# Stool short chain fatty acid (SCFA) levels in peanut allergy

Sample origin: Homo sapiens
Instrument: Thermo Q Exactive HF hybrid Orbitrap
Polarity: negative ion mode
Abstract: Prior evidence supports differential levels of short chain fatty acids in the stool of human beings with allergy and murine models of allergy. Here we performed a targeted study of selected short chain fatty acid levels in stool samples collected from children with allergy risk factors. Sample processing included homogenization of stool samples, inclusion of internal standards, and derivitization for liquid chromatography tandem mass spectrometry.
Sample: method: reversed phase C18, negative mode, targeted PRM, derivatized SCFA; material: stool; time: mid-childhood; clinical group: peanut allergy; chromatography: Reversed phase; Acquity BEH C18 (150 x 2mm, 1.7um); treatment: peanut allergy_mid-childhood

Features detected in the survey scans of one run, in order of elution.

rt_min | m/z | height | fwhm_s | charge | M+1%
5.35 | 166.0129 | 5.5e3 | 3 | - | -
5.35 | 319.8894 | 5.1e3 | 5 | - | -
5.36 | 353.2029 | 1.3e4 | 4 | - | -
5.36 | 359.8532 | 6.7e3 | 11 | - | -
5.36 | 163.0394 | 6.1e3 | 5 | - | -
5.36 | 158.8924 | 5.6e3 | 4 | - | -
5.36 | 441.8934 | 5.4e3 | 8 | - | -
5.36 | 301.0714 | 7.1e3 | 3 | - | -
5.36 | 317.8926 | 5.6e3 | 8 | - | -
5.36 | 438.8746 | 5.5e3 | 6 | - | -
5.36 | 159.8861 | 5.4e3 | 9 | - | -
5.36 | 222.9195 | 5.4e3 | 2 | - | -
5.37 | 238.0834 | 1.9e4 | 3 | - | -
5.37 | 199.8993 | 1.4e4 | 4 | - | -
5.37 | 336.1012 | 9.6e3 | 2 | - | -
5.37 | 401.1322 | 6.4e3 | 5 | - | -
5.37 | 295.9058 | 5.7e3 | 13 | - | -
5.37 | 328.0905 | 1.4e4 | 3 | - | -
5.37 | 181.9170 | 1.2e4 | 24 | - | -
5.37 | 333.8954 | 9.4e3 | 26 | - | -
5.37 | 192.9707 | 7.3e3 | 19 | - | -
5.37 | 323.9097 | 6.6e3 | 14 | - | -
5.37 | 171.9405 | 6.6e3 | 11 | - | -
5.37 | 242.8762 | 6.5e3 | 10 | - | -
5.37 | 382.1068 | 6.2e3 | 3 | - | -
5.37 | 168.9055 | 6.1e3 | 3 | - | -
5.37 | 435.8949 | 5.2e3 | 6 | - | -
5.38 | 174.9140 | 2.3e4 | 3 | - | -
5.38 | 304.0903 | 1.2e4 | 4 | - | -
5.38 | 180.8124 | 1.0e4 | 16 | - | -
5.38 | 356.9414 | 7.7e3 | 32 | - | -
5.38 | 237.9077 | 6.4e3 | 15 | - | -
5.38 | 282.8801 | 6.3e3 | 22 | - | -
5.38 | 204.9367 | 6.0e3 | 10 | - | -
5.38 | 230.9000 | 5.7e3 | 12 | - | -
5.38 | 154.0138 | 8.5e3 | 30 | - | -
5.38 | 376.9046 | 7.5e3 | 12 | - | -
5.38 | 187.8884 | 7.0e3 | 35 | - | -
5.38 | 193.9319 | 6.7e3 | 15 | - | -
5.38 | 166.0138 | 5.7e3 | 3 | - | -
5.38 | 366.8880 | 7.7e3 | 28 | - | -
5.38 | 175.1161 | 7.2e3 | 2 | - | -
5.38 | 263.8897 | 6.0e3 | 8 | - | -
5.38 | 332.9326 | 5.8e3 | 10 | - | -
5.39 | 290.0537 | 2.1e4 | 3 | - | -
5.39 | 345.8648 | 6.8e3 | 11 | - | -
5.39 | 189.0529 | 6.5e3 | 14 | - | -
5.39 | 272.9446 | 6.3e3 | 6 | - | -
5.39 | 186.9336 | 6.2e3 | 6 | - | -
5.39 | 240.9250 | 5.1e3 | 3 | - | -
5.40 | 283.0876 | 6.5e3 | 2 | - | -
5.40 | 190.9042 | 5.6e3 | 3 | - | -
5.40 | 235.8638 | 1.0e4 | 3 | - | -
5.40 | 289.8907 | 5.4e3 | 5 | - | -
5.41 | 223.0473 | 1.1e4 | 3 | - | -
5.41 | 355.8939 | 6.7e3 | 7 | - | -
5.41 | 198.9224 | 6.5e3 | 9 | - | -
5.41 | 232.7641 | 6.3e3 | 15 | - | -
5.41 | 334.8812 | 5.9e3 | 5 | - | -
5.42 | 174.9968 | 2.5e4 | 5 | - | -
5.42 | 235.9908 | 1.5e4 | 5 | - | -
5.42 | 181.0161 | 1.1e4 | 5 | - | -
5.42 | 325.9069 | 7.8e3 | 28 | - | -
5.42 | 284.9549 | 6.4e3 | 5 | - | -
5.42 | 271.9023 | 5.9e3 | 15 | - | -
5.42 | 401.8833 | 5.6e3 | 5 | - | -
5.42 | 216.9371 | 5.0e3 | 6 | - | -
5.42 | 199.8994 | 1.1e4 | 1 | - | -
5.42 | 294.1102 | 9.5e3 | 3 | - | -
5.42 | 168.9054 | 5.9e3 | 3 | - | -
5.42 | 384.8631 | 5.8e3 | 11 | - | -
5.42 | 214.9486 | 5.7e3 | 7 | - | -
5.42 | 222.9195 | 5.4e3 | 2 | - | -
5.42 | 162.9818 | 5.2e3 | 4 | - | -
5.42 | 230.7664 | 5.1e3 | 7 | - | -
5.43 | 366.1790 | 8.6e3 | 2 | - | -
5.43 | 423.8437 | 6.1e3 | 6 | - | -
5.43 | 287.9132 | 6.1e3 | 17 | - | -
5.43 | 168.9233 | 1.3e4 | 45 | - | -
5.43 | 300.9860 | 5.7e3 | 5 | - | -
5.44 | 336.1684 | 1.4e4 | 2 | - | -
5.44 | 288.9370 | 1.1e4 | 91 | - | -
5.44 | 207.0120 | 6.3e3 | 6 | - | -
5.44 | 422.9457 | 5.6e3 | 4 | - | -
5.44 | 261.8513 | 5.4e3 | 8 | - | -
5.44 | 308.9168 | 1.7e4 | 72 | - | -
5.44 | 199.8990 | 1.2e4 | 1 | - | -
5.44 | 343.8941 | 7.6e3 | 14 | - | -
5.44 | 180.0836 | 7.3e3 | 3 | - | -
5.44 | 166.0138 | 7.2e3 | 9 | - | -
5.44 | 151.0393 | 6.7e3 | 16 | - | -
5.44 | 227.9668 | 6.6e3 | 21 | - | -
5.44 | 469.9138 | 6.5e3 | 4 | - | -
5.44 | 290.8739 | 5.1e3 | 9 | - | -
5.44 | 363.8765 | 4.9e3 | 9 | - | -
5.45 | 224.1259 | 8.4e3 | 2 | - | -
5.45 | 489.8719 | 6.5e3 | 12 | - | -
5.45 | 395.9620 | 5.2e3 | 2 | - | -
5.45 | 199.9210 | 5.0e3 | 6 | - | -
5.45 | 365.8898 | 1.1e4 | 13 | - | -
5.45 | 400.9100 | 6.6e3 | 2 | - | -
5.46 | 174.9138 | 2.3e4 | 3 | - | -
5.46 | 339.9123 | 8.3e3 | 10 | - | -
5.46 | 236.9124 | 5.8e3 | 7 | - | -
5.46 | 281.8553 | 5.3e3 | 2 | - | -
5.46 | 412.1634 | 1.0e4 | 2 | - | -
5.46 | 222.8859 | 6.2e3 | 23 | - | -
5.46 | 441.8932 | 6.2e3 | 3 | - | -
5.47 | 354.0262 | 2.3e4 | 3 | - | -
5.47 | 207.0510 | 6.6e3 | 24 | - | -
5.47 | 323.9930 | 6.2e3 | 2 | - | -
5.47 | 303.9504 | 5.7e3 | 3 | - | -
5.47 | 225.0646 | 2.7e4 | 2 | - | -
5.47 | 436.9783 | 2.0e4 | 2 | - | -
5.47 | 180.0845 | 1.2e4 | 1 | - | -
5.47 | 305.9924 | 6.1e3 | 2 | - | -
5.47 | 303.9325 | 5.2e3 | 2 | - | -
5.47 | 360.0433 | 3.1e4 | 3 | - | -
5.47 | 321.9667 | 2.4e4 | 3 | - | -
5.47 | 322.9566 | 1.9e4 | 3 | - | -
5.47 | 323.9645 | 1.5e4 | 3 | - | -
5.47 | 282.0268 | 9.9e3 | 2 | - | -
5.47 | 152.0458 | 7.4e3 | 8 | - | -
5.47 | 358.9620 | 7.2e3 | 2 | - | -
5.47 | 492.8064 | 7.1e3 | 6 | - | -
5.47 | 303.9943 | 6.7e3 | 2 | - | -
5.47 | 475.8605 | 6.4e3 | 5 | - | -
5.47 | 164.8949 | 5.7e3 | 5 | - | -
5.48 | 215.0097 | 2.7e4 | 3 | - | -
5.48 | 320.9588 | 2.7e4 | 3 | - | -
5.48 | 181.0165 | 9.3e3 | 2 | - | -
5.48 | 363.8893 | 6.8e3 | 4 | - | -
5.48 | 323.9097 | 6.1e3 | 5 | - | -
5.48 | 410.8132 | 5.4e3 | 2 | - | -
5.48 | 210.9297 | 5.2e3 | 4 | - | -
5.48 | 308.1006 | 7.4e3 | 3 | - | -
5.48 | 322.0355 | 6.9e3 | 2 | - | -
5.48 | 177.9518 | 5.1e3 | 4 | - | -
5.49 | 179.9984 | 1.6e4 | 3 | - | -
5.49 | 283.9297 | 5.5e3 | 5 | - | -
5.49 | 460.0294 | 5.1e3 | 2 | - | -
5.49 | 168.9056 | 7.0e3 | 5 | - | -
5.49 | 288.9150 | 5.8e3 | 5 | - | -
5.50 | 360.1056 | 2.8e4 | 3 | - | -
5.50 | 249.0315 | 7.6e3 | 8 | - | -
5.50 | 192.9323 | 6.9e3 | 30 | - | -
5.50 | 254.9267 | 5.5e3 | 7 | - | -
5.50 | 168.9197 | 5.5e3 | 1 | - | -
5.50 | 206.0570 | 8.0e3 | 3 | - | -
5.50 | 360.9749 | 7.6e3 | 13 | - | -
5.50 | 340.1090 | 6.9e3 | 2 | - | -
5.50 | 215.9265 | 5.2e3 | 3 | - | -
5.50 | 242.8779 | 5.0e3 | 2 | - | -
5.51 | 160.9148 | 5.7e3 | 8 | - | -
5.51 | 218.0151 | 2.7e4 | 8 | - | -
5.51 | 173.0814 | 2.4e4 | 21 | - | -
5.51 | 336.1321 | 1.4e4 | 3 | - | -
5.51 | 259.9197 | 6.7e3 | 26 | - | -
5.51 | 173.1178 | 6.2e3 | 6 | - | -
5.51 | 303.9502 | 6.1e3 | 2 | - | -
5.51 | 284.9547 | 5.9e3 | 6 | - | -
5.51 | 178.0253 | 1.4e4 | 4 | - | -
5.51 | 236.9123 | 7.7e3 | 4 | - | -
5.51 | 423.8437 | 7.5e3 | 7 | - | -
5.51 | 483.8549 | 6.1e3 | 3 | - | -
5.51 | 422.9456 | 6.0e3 | 7 | - | -
5.51 | 155.8734 | 5.5e3 | 8 | - | -
5.51 | 456.8797 | 5.0e3 | 6 | - | -
5.52 | 392.9522 | 1.7e4 | 8 | - | -
5.52 | 304.9072 | 1.4e4 | 6 | - | -
5.52 | 250.9650 | 1.4e4 | 47 | - | -
5.52 | 155.0306 | 8.9e3 | 29 | - | -
5.52 | 458.8627 | 6.4e3 | 9 | - | -
5.52 | 295.8822 | 6.2e3 | 8 | - | -
5.52 | 342.8253 | 6.1e3 | 9 | - | -
5.52 | 342.9481 | 9.0e3 | 13 | - | -
5.52 | 316.0169 | 8.1e3 | 11 | - | -
5.52 | 240.9249 | 6.7e3 | 6 | - | -
5.53 | 174.9969 | 2.4e4 | 8 | - | -
5.53 | 314.9357 | 1.9e4 | 8 | - | -
5.53 | 182.0451 | 1.8e4 | 8 | - | -
5.53 | 181.0159 | 1.1e4 | 6 | - | -
5.53 | 182.0476 | 9.0e3 | 11 | - | -
5.53 | 183.9126 | 6.4e3 | 6 | - | -
5.53 | 318.9527 | 5.6e3 | 4 | - | -
5.53 | 164.8949 | 5.6e3 | 5 | - | -
5.53 | 308.9124 | 5.6e3 | 2 | - | -
5.53 | 306.9038 | 1.1e4 | 8 | - | -
5.53 | 264.0742 | 7.7e3 | 10 | - | -
5.53 | 290.8739 | 5.6e3 | 4 | - | -
5.53 | 277.9363 | 5.5e3 | 3 | - | -
5.53 | 400.9101 | 5.0e3 | 2 | - | -
5.54 | 235.9909 | 1.4e4 | 8 | - | -
5.54 | 361.0910 | 5.9e3 | 3 | - | -
5.54 | 355.8939 | 5.7e3 | 7 | - | -
5.54 | 230.9000 | 5.6e3 | 11 | - | -
5.54 | 154.9458 | 5.1e3 | 6 | - | -
5.54 | 176.8168 | 2.5e4 | 84 | - | -
5.54 | 279.9381 | 2.3e4 | 8 | - | -
5.54 | 324.9644 | 1.7e4 | 8 | - | -
5.54 | 180.8128 | 1.1e4 | 6 | - | -
5.54 | 158.8924 | 7.3e3 | 10 | - | -
5.54 | 316.9328 | 7.1e3 | 7 | - | -
5.54 | 272.9446 | 6.0e3 | 2 | - | -
5.54 | 281.9356 | 5.5e3 | 5 | - | -
5.55 | 199.8991 | 1.4e4 | 6 | - | -
5.55 | 184.8893 | 7.2e3 | 8 | - | -
5.55 | 222.9616 | 8.7e3 | 29 | - | -
5.55 | 192.9707 | 7.4e3 | 3 | - | -
5.55 | 392.8702 | 6.5e3 | 6 | - | -
5.55 | 216.9371 | 5.4e3 | 3 | - | -
5.56 | 197.0428 | 6.0e3 | 2 | - | -
5.56 | 270.9489 | 5.8e3 | 3 | - | -
5.56 | 295.9057 | 5.7e3 | 3 | - | -
5.56 | 354.8962 | 5.3e3 | 3 | - | -
5.56 | 296.8907 | 5.1e3 | 8 | - | -
5.56 | 222.9062 | 7.2e3 | 13 | - | -
5.56 | 464.8794 | 6.9e3 | 5 | - | -
5.56 | 294.0349 | 3.1e4 | 9 | - | -
5.56 | 166.9261 | 2.5e4 | 45 | - | -
5.56 | 166.0138 | 7.8e3 | 4 | - | -
5.56 | 411.8556 | 7.0e3 | 4 | - | -
5.56 | 300.9324 | 6.8e3 | 17 | - | -
5.56 | 317.8927 | 6.2e3 | 4 | - | -
5.56 | 323.9097 | 6.0e3 | 7 | - | -
5.56 | 384.8631 | 5.6e3 | 2 | - | -
5.57 | 228.9029 | 1.0e4 | 24 | - | -
5.57 | 486.9554 | 9.9e3 | 3 | - | -
5.57 | 280.9277 | 8.7e3 | 8 | - | -
5.57 | 279.1102 | 6.4e3 | 2 | - | -
5.57 | 238.0834 | 3.1e4 | 4 | - | -
5.57 | 182.9209 | 2.9e4 | 3 | - | -
5.57 | 442.9914 | 1.5e4 | 4 | - | -
5.57 | 456.0259 | 1.4e4 | 4 | - | -
5.57 | 396.9857 | 1.2e4 | 4 | - | -
5.57 | 315.0589 | 9.8e3 | 4 | - | -
5.57 | 350.0307 | 8.0e3 | 5 | - | -
5.57 | 350.0767 | 7.7e3 | 2 | - | -
5.57 | 198.9223 | 6.8e3 | 4 | - | -
5.57 | 365.9027 | 6.5e3 | 4 | - | -
5.57 | 237.9077 | 5.9e3 | 9 | - | -
5.57 | 259.9680 | 5.4e3 | 4 | - | -
5.57 | 244.9604 | 5.1e3 | 2 | - | -
5.58 | 314.1000 | 3.2e4 | 3 | - | -
5.58 | 234.0522 | 1.3e4 | 4 | - | -
5.58 | 410.0202 | 1.3e4 | 4 | - | -
5.58 | 351.9882 | 7.7e3 | 3 | - | -
5.58 | 428.0932 | 7.2e3 | 2 | - | -
5.58 | 208.0725 | 6.5e3 | 4 | - | -
5.59 | 337.0409 | 2.0e4 | 4 | - | -
5.59 | 179.9986 | 1.8e4 | 5 | - | -
5.59 | 253.0601 | 1.7e4 | 4 | - | -
5.59 | 450.0089 | 1.4e4 | 4 | - | -
5.59 | 288.0398 | 7.0e3 | 3 | - | -
5.59 | 249.0318 | 6.5e3 | 5 | - | -
5.59 | 161.8934 | 5.4e3 | 4 | - | -
5.59 | 362.9731 | 5.2e3 | 3 | - | -
5.59 | 312.0188 | 1.5e4 | 3 | - | -
5.59 | 418.9679 | 1.3e4 | 4 | - | -
5.59 | 404.0032 | 9.9e3 | 4 | - | -
5.59 | 336.0157 | 9.6e3 | 4 | - | -
5.59 | 378.0094 | 9.3e3 | 4 | - | -
5.59 | 274.9606 | 5.7e3 | 5 | - | -
5.59 | 249.9051 | 5.7e3 | 7 | - | -
5.59 | 310.8581 | 5.7e3 | 3 | - | -
5.59 | 471.9906 | 5.5e3 | 3 | - | -
5.59 | 261.8928 | 5.2e3 | 3 | - | -
5.60 | 174.9148 | 2.3e4 | 4 | - | -
5.60 | 235.8627 | 1.4e4 | 6 | - | -
5.60 | 276.9226 | 7.2e3 | 3 | - | -
5.60 | 464.9732 | 6.7e3 | 4 | - | -
5.60 | 227.9668 | 6.6e3 | 5 | - | -
5.60 | 242.8764 | 6.3e3 | 8 | - | -
5.60 | 372.0126 | 5.6e3 | 3 | - | -
5.60 | 434.8737 | 5.4e3 | 4 | - | -
5.60 | 209.8335 | 5.2e3 | 5 | - | -
5.60 | 180.9297 | 1.2e4 | 4 | - | -
5.60 | 210.9369 | 8.1e3 | 28 | - | -
5.60 | 206.0569 | 8.0e3 | 5 | - | -
5.60 | 155.0706 | 5.8e3 | 4 | - | -
5.60 | 193.9263 | 5.6e3 | 2 | - | -
5.60 | 324.9086 | 5.1e3 | 2 | - | -
5.61 | 209.0817 | 6.7e3 | 2 | - | -
5.61 | 207.9758 | 5.3e3 | 4 | - | -
5.61 | 252.1355 | 6.7e3 | 3 | - | -
5.61 | 270.9490 | 6.4e3 | 2 | - | -
5.61 | 267.8484 | 6.3e3 | 6 | - | -
5.62 | 168.0021 | 6.2e3 | 11 | - | -
5.62 | 182.9210 | 2.5e4 | 4 | - | -
5.62 | 180.0846 | 1.1e4 | 5 | - | -
5.62 | 189.0529 | 5.1e3 | 6 | - | -
5.62 | 392.1333 | 2.9e4 | 2 | - | -
5.62 | 199.8992 | 1.2e4 | 6 | - | -
5.62 | 429.0337 | 9.0e3 | 2 | - | -
5.62 | 443.1306 | 8.7e3 | 2 | - | -
5.62 | 209.9189 | 6.6e3 | 5 | - | -
5.62 | 215.9264 | 5.3e3 | 3 | - | -
5.62 | 226.9003 | 5.0e3 | 2 | - | -
5.63 | 365.1140 | 1.3e4 | 3 | - | -
5.63 | 427.0360 | 1.1e4 | 3 | - | -
5.63 | 187.0972 | 7.7e3 | 28 | - | -
5.63 | 406.1012 | 7.5e3 | 3 | - | -
5.63 | 392.8702 | 7.0e3 | 5 | - | -
5.63 | 352.9199 | 6.6e3 | 16 | - | -
5.64 | 216.9666 | 7.6e3 | 5 | - | -
5.64 | 421.8428 | 5.1e3 | 6 | - | -
5.64 | 282.8801 | 5.2e3 | 3 | - | -
5.64 | 240.9029 | 5.1e3 | 2 | - | -
5.65 | 475.8606 | 6.1e3 | 7 | - | -
5.65 | 354.8961 | 5.7e3 | 3 | - | -
5.65 | 187.8732 | 5.6e3 | 4 | - | -
5.65 | 342.8253 | 5.3e3 | 3 | - | -
5.65 | 193.9321 | 5.0e3 | 2 | - | -
5.65 | 363.8893 | 5.8e3 | 6 | - | -
5.65 | 411.8819 | 5.5e3 | 4 | - | -
5.65 | 165.9300 | 5.4e3 | 2 | - | -
5.66 | 336.1684 | 7.2e3 | 3 | - | -
5.66 | 308.9075 | 6.9e3 | 21 | - | -
5.66 | 254.9267 | 5.8e3 | 2 | - | -
5.66 | 240.9250 | 5.2e3 | 2 | - | -
5.66 | 339.9106 | 8.5e3 | 6 | - | -
5.66 | 394.1739 | 7.2e3 | 2 | - | -
5.66 | 355.8941 | 6.4e3 | 3 | - | -
5.66 | 272.9446 | 5.5e3 | 7 | - | -
5.67 | 324.0955 | 8.6e3 | 3 | - | -
5.67 | 389.8924 | 8.0e3 | 29 | - | -
5.67 | 259.9197 | 6.8e3 | 2 | - | -
5.67 | 236.9123 | 6.7e3 | 6 | - | -
5.67 | 237.8977 | 5.7e3 | 11 | - | -
5.67 | 334.8811 | 5.3e3 | 7 | - | -
5.67 | 274.9607 | 5.1e3 | 2 | - | -
5.67 | 447.9103 | 7.8e3 | 2 | - | -
5.67 | 156.9151 | 6.5e3 | 12 | - | -
5.67 | 250.8844 | 5.8e3 | 9 | - | -
5.67 | 155.0455 | 5.5e3 | 3 | - | -
5.68 | 315.8643 | 6.6e3 | 8 | - | -
5.68 | 182.9212 | 2.0e4 | 2 | - | -
5.68 | 314.9246 | 1.3e4 | 4 | - | -
5.68 | 235.8607 | 1.3e4 | 3 | - | -
5.68 | 180.8129 | 1.1e4 | 6 | - | -
5.68 | 365.8899 | 1.0e4 | 7 | - | -
5.68 | 411.8554 | 7.6e3 | 3 | - | -
5.69 | 322.9048 | 1.9e4 | 2 | - | -
5.69 | 199.8990 | 1.4e4 | 2 | - | -
5.69 | 401.9263 | 1.3e4 | 26 | - | -
5.69 | 168.9196 | 1.1e4 | 3 | - | -
5.69 | 192.9707 | 7.2e3 | 6 | - | -
5.69 | 152.0457 | 2.3e4 | 1 | - | -
5.69 | 384.8757 | 1.0e4 | 13 | - | -
5.69 | 325.9068 | 7.4e3 | 12 | - | -
5.69 | 298.9702 | 6.8e3 | 2 | - | -
5.70 | 171.0657 | 2.6e4 | 62 | - | -
5.70 | 333.9672 | 1.9e4 | 7 | - | -
5.70 | 489.8718 | 8.6e3 | 4 | - | -
5.70 | 456.8623 | 1.4e4 | 14 | - | -
5.70 | 323.9383 | 1.9e4 | 7 | - | -
5.70 | 336.1035 | 1.2e4 | 3 | - | -
5.70 | 385.9396 | 1.2e4 | 4 | - | -
5.70 | 297.9623 | 1.1e4 | 4 | - | -
5.71 | 450.0720 | 2.3e4 | 6 | - | -
5.71 | 159.9786 | 2.1e4 | 16 | - | -
5.71 | 288.9539 | 1.9e4 | 3 | - | -
5.71 | 160.9755 | 1.7e4 | 3 | - | -
5.71 | 277.0025 | 3.1e4 | 7 | - | -
5.71 | 174.9967 | 2.5e4 | 8 | - | -
5.71 | 432.1401 | 2.2e4 | 5 | - | -
5.71 | 420.9075 | 1.5e4 | 7 | - | -
5.72 | 298.9437 | 3.2e4 | 6 | - | -
5.72 | 279.0005 | 3.0e4 | 9 | - | -
5.72 | 448.0716 | 2.8e4 | 5 | - | -
5.72 | 366.9892 | 1.6e4 | 4 | - | -
5.73 | 399.9578 | 2.6e4 | 6 | - | -
5.73 | 196.3431 | 2.5e4 | 3 | - | -
5.73 | 407.9913 | 2.5e4 | 5 | - | -
5.73 | 197.8117 | 2.2e4 | 5 | - | -
5.73 | 300.9970 | 2.2e4 | 6 | - | -
5.73 | 379.9227 | 2.1e4 | 5 | - | -
5.73 | 474.9554 | 1.8e4 | 6 | - | -
5.73 | 181.0803 | 1.7e4 | 2 | - | -
5.73 | 261.0692 | 1.5e4 | 3 | - | -
5.73 | 452.0678 | 1.1e4 | 3 | - | -
5.73 | 321.9415 | 3.2e4 | 5 | - | -
5.73 | 273.0925 | 2.4e4 | 7 | - | -
5.73 | 179.0648 | 1.8e4 | 7 | - | -
5.73 | 159.0655 | 1.7e4 | 6 | - | -
5.73 | 338.0046 | 1.6e4 | 6 | - | -
5.73 | 428.1092 | 1.5e4 | 5 | - | -
5.74 | 296.9725 | 3.0e4 | 7 | - | -
5.74 | 343.0071 | 2.2e4 | 6 | - | -
5.74 | 174.9151 | 2.2e4 | 1 | - | -
5.74 | 176.0460 | 1.7e4 | 3 | - | -
5.74 | 301.1238 | 1.7e4 | 6 | - | -
5.74 | 447.0530 | 1.2e4 | 4 | - | -
5.74 | 295.0531 | 2.5e4 | 4 | - | -
5.74 | 191.9310 | 1.8e4 | 6 | - | -
5.75 | 389.1224 | 3.1e4 | 5 | - | -
5.75 | 150.0189 | 2.5e4 | 2 | - | -
5.75 | 328.9514 | 2.3e4 | 5 | - | -
5.75 | 333.0515 | 2.0e4 | 5 | - | -
5.75 | 235.9907 | 1.8e4 | 14 | - | -
